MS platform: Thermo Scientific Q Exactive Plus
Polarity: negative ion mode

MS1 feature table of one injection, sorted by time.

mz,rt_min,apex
536.3597,12.33,2.2e5
450.2613,12.33,2.1e5
353.0832,12.33,1.9e5
521.3491,12.33,1.8e5
537.2161,12.33,1.8e5
476.3014,12.33,1.8e5
314.2420,12.33,1.7e5
985.6649,12.33,1.6e5
514.3387,12.33,1.5e5
181.1600,12.33,1.4e5
553.2850,12.33,1.0e5
553.3593,12.33,1.0e5
243.1603,12.33,9.8e4
534.3444,12.33,7.9e4
467.3372,12.33,7.3e4
511.3099,12.34,5.7e5
727.1881,12.34,3.8e5
385.3075,12.34,3.4e5
589.3037,12.34,2.2e5
537.3440,12.34,1.6e5
433.2600,12.34,1.0e5
1047.6128,12.34,9.1e4
1045.7230,12.34,8.5e4
381.2282,12.34,8.1e4
571.0858,12.35,2.2e5
327.2179,12.35,1.2e5
615.3163,12.37,8.6e5
629.3120,12.37,2.4e5
693.2598,12.37,2.2e5
678.3120,12.37,1.9e5
700.3325,12.37,1.6e5
583.2926,12.37,8.4e4
683.3035,12.37,8.1e4
313.2387,12.38,8.1e5
678.3503,12.38,7.9e5
557.3154,12.38,4.0e5
435.2754,12.38,3.9e5
477.3223,12.38,3.4e5
539.3597,12.38,2.6e5
469.3177,12.38,2.6e5
525.3260,12.38,1.4e5
1109.6666,12.38,1.1e5
419.2446,12.38,9.5e4
97.4394,12.38,9.4e4
448.3067,12.39,6.7e5
513.2531,12.39,5.4e5
379.0764,12.39,5.1e5
1187.6978,12.39,4.4e5
467.3015,12.39,3.8e5
658.3461,12.39,2.7e5
661.1176,12.39,2.1e5
464.0927,12.39,1.9e5
378.1925,12.39,1.9e5
442.0720,12.39,1.7e5
491.3020,12.39,1.7e5
356.1717,12.39,9.4e4
236.1056,12.39,8.9e4
447.0837,12.40,3.7e5
1185.4802,12.40,3.2e5
637.1565,12.40,2.8e5
479.3024,12.40,1.7e5
429.2321,12.40,1.5e5
619.2773,12.40,1.1e5
681.1829,12.40,1.0e5
507.2968,12.40,9.5e4
377.2106,12.40,8.5e4
1107.6534,12.40,7.8e4
487.3190,12.40,7.8e4
207.1393,12.40,7.3e4
627.2958,12.42,4.0e5
691.2439,12.42,3.9e5
257.1763,12.42,3.6e5
509.3123,12.42,3.1e5
637.3246,12.42,2.8e5
447.3120,12.42,2.8e5
132.8679,12.42,2.7e5
1043.7111,12.42,1.8e5
355.2494,12.42,1.7e5
280.1248,12.42,1.4e5
559.3313,12.42,1.3e5
695.1617,12.42,1.2e5
519.3334,12.42,1.1e5
698.3174,12.42,1.1e5
1167.4729,12.42,1.0e5
540.3631,12.42,8.7e4
506.0849,12.43,6.2e5
727.1884,12.43,5.5e5
493.3177,12.43,4.5e5
771.2372,12.43,4.5e5
423.2756,12.43,3.1e5
463.3070,12.43,3.1e5
495.2796,12.43,3.0e5
991.3848,12.43,2.4e5
1035.4126,12.43,2.1e5
528.1057,12.43,2.1e5
411.2160,12.43,1.9e5
700.1528,12.43,1.4e5
558.3177,12.43,1.4e5
1123.4465,12.43,1.3e5
681.2886,12.43,1.2e5
